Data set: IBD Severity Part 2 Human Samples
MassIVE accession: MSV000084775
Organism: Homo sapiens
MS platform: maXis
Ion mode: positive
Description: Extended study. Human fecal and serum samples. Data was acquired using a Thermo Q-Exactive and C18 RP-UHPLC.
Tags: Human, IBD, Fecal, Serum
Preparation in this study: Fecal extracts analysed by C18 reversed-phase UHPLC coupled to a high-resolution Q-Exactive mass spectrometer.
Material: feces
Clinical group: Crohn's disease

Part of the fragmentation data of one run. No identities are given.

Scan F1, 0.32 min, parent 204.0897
trace (below 10%): 70.065 186.077
minor (10-30%): 68.050 82.065 84.081 112.076 140.071
major (30-70%): 94.065 114.055
dominant (above 70% of base peak): 84.045

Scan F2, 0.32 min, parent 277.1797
minor (10-30%): 70.066 72.082 84.081 114.091 146.035 164.105 223.144
major (30-70%): 128.107 163.062
dominant (above 70% of base peak): 150.092

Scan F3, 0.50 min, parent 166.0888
trace (below 10%): 79.055 93.070 95.049 102.047 104.058 105.045
minor (10-30%): 77.039 91.054
major (30-70%): 120.081
dominant (above 70% of base peak): 103.054

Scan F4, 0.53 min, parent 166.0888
trace (below 10%): 79.055 93.070 95.050 102.047 104.058
minor (10-30%): 91.055 105.045
major (30-70%): 77.039 120.081
dominant (above 70% of base peak): 103.055

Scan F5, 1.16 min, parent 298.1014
trace (below 10%): 72.085 84.082 110.072 127.007 137.069 145.018 181.036
minor (10-30%): 119.035 164.096
dominant (above 70% of base peak): 136.063

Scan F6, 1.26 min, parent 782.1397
trace (below 10%): 145.084 157.083 615.231 648.009
minor (10-30%): 161.109 622.026
dominant (above 70% of base peak): 144.080

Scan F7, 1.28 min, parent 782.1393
trace (below 10%): 157.084 162.110
minor (10-30%): 145.084 161.108 622.032
dominant (above 70% of base peak): 144.081

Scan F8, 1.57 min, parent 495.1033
trace (below 10%): 56.965 246.038
minor (10-30%): 191.003 263.040 362.068
major (30-70%): 209.014 227.023 343.050
dominant (above 70% of base peak): 245.034 361.059

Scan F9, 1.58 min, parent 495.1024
trace (below 10%): 263.040 344.054
minor (10-30%): 246.039 362.062
major (30-70%): 191.002 209.013 343.050
dominant (above 70% of base peak): 227.024 245.034 361.059

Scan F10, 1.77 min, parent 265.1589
trace (below 10%): 86.097 91.056 93.069 204.183
minor (10-30%): 103.055 121.083
dominant (above 70% of base peak): 120.081

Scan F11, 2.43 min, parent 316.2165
trace (below 10%): 86.097 169.080
minor (10-30%): 72.082 84.080 95.086 114.091 115.039 123.117 159.115
dominant (above 70% of base peak): 102.092

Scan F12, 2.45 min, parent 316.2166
trace (below 10%): 159.115
minor (10-30%): 72.082 81.071 84.081 114.092 115.039 123.118 128.109 173.129
dominant (above 70% of base peak): 102.092

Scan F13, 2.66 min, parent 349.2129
trace (below 10%): 70.067 86.095 98.063 136.076 185.092 190.097 231.131 331.199
minor (10-30%): 120.080
dominant (above 70% of base peak): 349.208

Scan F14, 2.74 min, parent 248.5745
trace (below 10%): 80.051 96.044 106.029 107.032 121.105 177.026 188.110
minor (10-30%): 78.034 124.087
dominant (above 70% of base peak): 124.040

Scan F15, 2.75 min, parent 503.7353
trace (below 10%): 136.075 201.123 203.104 298.111 433.180
minor (10-30%): 269.129 316.139 461.169
major (30-70%): 478.197
dominant (above 70% of base peak): 315.134

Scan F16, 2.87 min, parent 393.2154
major (30-70%): 84.960 159.094 167.083 180.105 242.086 263.098
dominant (above 70% of base peak): 86.097 110.069 120.080 136.077

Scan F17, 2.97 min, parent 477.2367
trace (below 10%): 84.079 107.050 157.070 187.106 199.109 262.127 312.663
minor (10-30%): 129.101
major (30-70%): 221.084
dominant (above 70% of base peak): 477.231

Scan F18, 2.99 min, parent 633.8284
trace (below 10%): 70.067 86.097 188.112 288.156 371.198 585.322 622.030
minor (10-30%): 187.071 300.154
dominant (above 70% of base peak): 187.108

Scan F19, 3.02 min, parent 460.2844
major (30-70%): 70.065 110.072 213.128 225.121 231.130 274.114 364.178 457.249
dominant (above 70% of base peak): 84.081 120.080

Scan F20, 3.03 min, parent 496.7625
minor (10-30%): 128.070 173.128 201.124 215.149 342.201
major (30-70%): 227.178 352.165 494.231
dominant (above 70% of base peak): 86.096 199.181

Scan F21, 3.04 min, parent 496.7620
minor (10-30%): 113.070 141.104 201.126 227.177 256.165 347.139 440.194 495.232
dominant (above 70% of base peak): 86.097 199.179

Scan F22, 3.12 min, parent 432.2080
trace (below 10%): 72.083 84.050 123.045 194.118 217.046 335.239 375.228
minor (10-30%): 208.071
major (30-70%): 163.042
dominant (above 70% of base peak): 207.065

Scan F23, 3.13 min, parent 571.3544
trace (below 10%): 129.102 225.125 226.155 229.153 324.197 342.203 461.021 569.341
minor (10-30%): 215.137
dominant (above 70% of base peak): 571.346

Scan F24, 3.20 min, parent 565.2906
trace (below 10%): 129.103 161.091 173.128 401.188 404.227 464.069 490.862 491.178 507.307
dominant (above 70% of base peak): 565.283

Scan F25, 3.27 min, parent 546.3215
trace (below 10%): 124.079 168.100 446.309 464.305 485.058 488.293
minor (10-30%): 142.086 487.289
major (30-70%): 486.294
dominant (above 70% of base peak): 546.314

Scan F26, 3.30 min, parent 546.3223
trace (below 10%): 446.297 464.305
minor (10-30%): 112.078 133.084 142.086 168.102 185.164 487.298
major (30-70%): 486.294
dominant (above 70% of base peak): 546.315

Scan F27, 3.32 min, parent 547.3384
minor (10-30%): 136.078 142.087 168.101 229.156
major (30-70%): 89.061 133.086 191.146 215.140 487.299
dominant (above 70% of base peak): 486.296

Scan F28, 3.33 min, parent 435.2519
trace (below 10%): 86.058 112.077 250.187
minor (10-30%): 142.085 317.189 335.233 353.240 376.231
major (30-70%): 435.251
dominant (above 70% of base peak): 375.225

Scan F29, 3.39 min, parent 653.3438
trace (below 10%): 90.978 173.125 229.156 302.215 421.176 596.759 597.365 622.028 651.286
dominant (above 70% of base peak): 653.335

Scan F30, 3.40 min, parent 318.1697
minor (10-30%): 124.075 150.092 152.071 195.093 196.099 220.073 278.097 302.137 315.658
dominant (above 70% of base peak): 180.104

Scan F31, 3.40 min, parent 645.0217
minor (10-30%): 217.117 330.201 392.167 398.250 415.256 486.786 546.283 643.315 643.408
dominant (above 70% of base peak): 229.153

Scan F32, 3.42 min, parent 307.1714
trace (below 10%): 120.080 152.070 165.073 166.086 179.090 305.194
minor (10-30%): 124.077
major (30-70%): 138.092 164.070
dominant (above 70% of base peak): 136.075

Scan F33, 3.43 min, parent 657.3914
trace (below 10%): 169.061 194.121 301.156 387.255 590.339 622.024 654.349 655.368
minor (10-30%): 597.357
dominant (above 70% of base peak): 657.388

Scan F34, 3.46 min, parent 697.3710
trace (below 10%): 130.066 215.136 227.182 396.176 426.748 504.304 532.492 533.699 641.398
dominant (above 70% of base peak): 697.361

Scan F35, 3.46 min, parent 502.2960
minor (10-30%): 86.098 136.077 152.106 229.158 402.275 420.284 443.273
major (30-70%): 124.076 147.116
dominant (above 70% of base peak): 442.271

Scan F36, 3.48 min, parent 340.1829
minor (10-30%): 70.066 97.085 98.062 217.050 322.127
major (30-70%): 128.070 133.086 164.070
dominant (above 70% of base peak): 165.072 337.669

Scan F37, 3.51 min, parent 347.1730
major (30-70%): 103.040 116.079 120.080 207.031 232.119
dominant (above 70% of base peak): 168.054 237.086 347.170

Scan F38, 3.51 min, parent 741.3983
trace (below 10%): 144.065 168.106 180.101 331.177 393.143 529.214 644.014 668.444 739.350
dominant (above 70% of base peak): 741.389

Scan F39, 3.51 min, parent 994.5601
trace (below 10%): 421.280 672.334 770.381 773.647 863.458 864.464
major (30-70%): 769.383
dominant (above 70% of base peak): 768.376 994.547

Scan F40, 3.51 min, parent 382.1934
trace (below 10%): 111.043 136.078 154.924 379.195
minor (10-30%): 99.044 121.086 379.692
dominant (above 70% of base peak): 382.190

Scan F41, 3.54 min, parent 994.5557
trace (below 10%): 863.452 991.537
minor (10-30%): 770.399
major (30-70%): 769.378
dominant (above 70% of base peak): 768.380 994.547

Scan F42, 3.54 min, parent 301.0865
trace (below 10%): 78.036 121.099 124.078 138.089 227.062 243.113
minor (10-30%): 245.071
major (30-70%): 106.029 180.103
dominant (above 70% of base peak): 124.039

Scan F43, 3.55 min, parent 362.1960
major (30-70%): 144.079 166.089 187.144 227.057 237.119 263.083 337.678 359.182 360.177
dominant (above 70% of base peak): 359.686

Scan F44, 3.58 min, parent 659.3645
trace (below 10%): 288.118
minor (10-30%): 175.074 228.100 305.149 315.129 493.290 493.790
major (30-70%): 333.139 657.384
dominant (above 70% of base peak): 229.156

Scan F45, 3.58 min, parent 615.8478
minor (10-30%): 230.158 246.108 376.227 493.794 527.797
major (30-70%): 159.076 493.289 536.807 613.354
dominant (above 70% of base peak): 229.155

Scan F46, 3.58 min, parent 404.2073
trace (below 10%): 223.169 240.117 265.120 303.180 303.844 326.173 401.193 401.699 402.277
dominant (above 70% of base peak): 404.202

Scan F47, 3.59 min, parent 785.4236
trace (below 10%): 133.086 177.110 262.151 303.167 420.669 654.338 713.073 782.465 783.419
dominant (above 70% of base peak): 785.413

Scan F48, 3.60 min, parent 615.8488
trace (below 10%): 171.113 536.808
minor (10-30%): 70.066 131.080 159.077 246.109 493.289 493.787
major (30-70%): 229.155
dominant (above 70% of base peak): 613.358

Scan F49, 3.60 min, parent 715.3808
dominant (above 70% of base peak): 492.486 622.051 667.305

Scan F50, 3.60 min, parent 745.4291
trace (below 10%): 86.097 89.061 168.101 226.955 331.210 644.003 728.468 742.381 743.427
dominant (above 70% of base peak): 745.419

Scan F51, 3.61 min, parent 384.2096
trace (below 10%): 89.059 133.087 144.077 177.114 226.086 260.127 381.699 382.202 382.696
dominant (above 70% of base peak): 384.204

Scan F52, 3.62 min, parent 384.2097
trace (below 10%): 84.080 89.059 133.087 136.075 259.137 260.126 347.078 360.187 381.700
dominant (above 70% of base peak): 384.204

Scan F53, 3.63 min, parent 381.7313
minor (10-30%): 90.066 147.113 181.106 229.156 326.146
major (30-70%): 133.085 135.078 144.076 359.180
dominant (above 70% of base peak): 180.100

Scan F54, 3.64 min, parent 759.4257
major (30-70%): 230.159
dominant (above 70% of base peak): 226.947 329.147 498.757 644.022 757.371

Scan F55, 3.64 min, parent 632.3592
major (30-70%): 70.064 120.080 152.107 159.093 300.196 352.124 387.185 512.304
dominant (above 70% of base peak): 142.088 572.335

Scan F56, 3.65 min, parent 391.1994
minor (10-30%): 116.071 181.065 199.183 261.156 267.103 279.168 312.964 389.242
major (30-70%): 86.098
dominant (above 70% of base peak): 120.082

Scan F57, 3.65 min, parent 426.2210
trace (below 10%): 180.104 245.094 303.173 349.181 353.118 394.209 396.226 423.705 424.202
dominant (above 70% of base peak): 426.215

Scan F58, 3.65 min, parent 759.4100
major (30-70%): 116.073 173.091 181.024 414.240 644.005
dominant (above 70% of base peak): 140.068

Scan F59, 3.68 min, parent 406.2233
trace (below 10%): 89.060 133.087 206.116 240.111 279.137 381.190 403.710 404.215 404.710
dominant (above 70% of base peak): 406.218

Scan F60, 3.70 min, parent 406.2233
trace (below 10%): 279.138 403.208 403.709 404.210
dominant (above 70% of base peak): 406.219
